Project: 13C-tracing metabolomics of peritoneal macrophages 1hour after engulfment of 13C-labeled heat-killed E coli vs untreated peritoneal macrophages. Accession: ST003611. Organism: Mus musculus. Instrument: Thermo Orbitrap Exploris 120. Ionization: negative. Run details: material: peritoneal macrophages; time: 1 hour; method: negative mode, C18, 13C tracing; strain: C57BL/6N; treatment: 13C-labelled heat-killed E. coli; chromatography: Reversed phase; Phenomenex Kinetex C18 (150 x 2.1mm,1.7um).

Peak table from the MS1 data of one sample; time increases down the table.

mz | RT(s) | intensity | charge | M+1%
389.237 | 117 | 2.1e5 | - | -
531.281 | 117 | 1.8e5 | - | -
624.315 | 117 | 1.7e5 | - | -
165.056 | 117 | 7.2e5 | - | -
485.278 | 117 | 5.1e5 | - | -
375.257 | 117 | 4.3e5 | - | -
311.187 | 117 | 3.9e5 | - | -
188.072 | 117 | 3.8e5 | - | -
573.329 | 117 | 3.6e5 | - | -
450.339 | 117 | 3.1e5 | - | -
519.354 | 117 | 3.0e5 | - | -
501.271 | 117 | 2.9e5 | - | -
431.265 | 117 | 1.7e5 | - | -
307.155 | 117 | 1.7e5 | - | -
665.392 | 118 | 6.6e5 | - | -
529.304 | 118 | 3.4e5 | - | -
197.082 | 118 | 2.0e5 | - | -
313.129 | 118 | 2.0e5 | - | -
363.202 | 118 | 1.8e5 | - | -
527.251 | 118 | 1.5e5 | - | -
864.575 | 118 | 1.4e5 | - | -
517.302 | 118 | 1.3e5 | - | -
168.095 | 118 | 5.0e5 | - | -
367.231 | 118 | 2.8e5 | - | -
193.062 | 118 | 2.7e5 | - | -
132.900 | 118 | 2.3e5 | - | -
295.086 | 118 | 2.2e5 | - | -
152.035 | 118 | 1.8e5 | - | -
857.675 | 118 | 1.7e5 | - | -
405.268 | 118 | 1.6e5 | - | -
258.179 | 118 | 1.4e5 | - | -
439.125 | 118 | 7.8e5 | 1 | 33
459.260 | 118 | 4.9e5 | - | -
411.241 | 118 | 2.5e5 | - | -
723.382 | 118 | 2.0e5 | - | -
147.959 | 118 | 1.6e5 | - | -
195.103 | 118 | 1.5e5 | - | -
366.222 | 118 | 8.7e5 | - | -
877.371 | 118 | 7.7e5 | 1 | 50
415.234 | 118 | 6.6e5 | - | -
679.407 | 118 | 6.1e5 | - | -
284.223 | 118 | 4.4e5 | - | -
421.202 | 118 | 3.9e5 | - | -
747.473 | 118 | 3.5e5 | - | -
84.800 | 118 | 3.1e5 | - | -
275.186 | 118 | 2.4e5 | - | -
343.249 | 118 | 2.4e5 | - | -
333.192 | 118 | 1.5e5 | - | -
257.176 | 119 | 8.3e5 | - | -
580.362 | 119 | 6.5e5 | 1 | 31
313.202 | 119 | 4.7e5 | - | -
270.208 | 119 | 4.0e5 | - | -
236.105 | 119 | 2.6e5 | - | -
455.807 | 119 | 2.1e5 | - | -
395.207 | 119 | 1.4e5 | - | -
457.245 | 119 | 5.1e5 | - | -
208.062 | 119 | 3.5e5 | - | -
381.247 | 119 | 3.1e5 | - | -
183.103 | 119 | 2.3e5 | - | -
167.061 | 119 | 2.2e5 | - | -
461.276 | 119 | 2.1e5 | - | -
513.271 | 119 | 1.9e5 | - | -
363.166 | 119 | 1.8e5 | - | -
231.160 | 119 | 1.6e5 | - | -
466.808 | 119 | 1.6e5 | - | -
483.224 | 119 | 1.4e5 | - | -
111.045 | 119 | 1.3e5 | - | -
959.521 | 119 | 1.2e5 | - | -
470.821 | 119 | 3.8e5 | - | -
373.223 | 119 | 3.1e5 | - | -
468.815 | 119 | 2.3e5 | - | -
357.265 | 119 | 1.9e5 | - | -
201.113 | 119 | 1.9e5 | - | -
353.216 | 119 | 9.4e5 | 1 | 25
401.218 | 119 | 7.6e5 | - | -
269.176 | 119 | 7.5e5 | - | -
387.239 | 119 | 4.1e5 | - | -
399.239 | 119 | 3.7e5 | - | -
291.160 | 119 | 3.7e5 | - | -
919.458 | 119 | 3.5e5 | 2 | 65
166.051 | 119 | 3.3e5 | - | -
267.160 | 119 | 2.8e5 | - | -
499.255 | 119 | 2.5e5 | - | -
789.612 | 119 | 2.1e5 | - | -
483.260 | 119 | 1.7e5 | - | -
527.286 | 119 | 1.7e5 | - | -
830.592 | 119 | 1.6e5 | - | -
319.176 | 119 | 1.5e5 | - | -
439.234 | 119 | 1.5e5 | - | -
305.161 | 119 | 1.5e5 | - | -
425.218 | 119 | 1.3e5 | - | -
759.566 | 119 | 1.1e5 | - | -
329.197 | 120 | 7.7e5 | 1 | 23
321.211 | 120 | 6.6e5 | - | -
911.461 | 120 | 5.9e5 | 2 | 106
211.127 | 120 | 4.3e5 | - | -
387.287 | 120 | 3.9e5 | - | -
963.407 | 120 | 3.5e5 | - | -
515.286 | 120 | 2.1e5 | - | -
629.354 | 120 | 1.6e5 | - | -
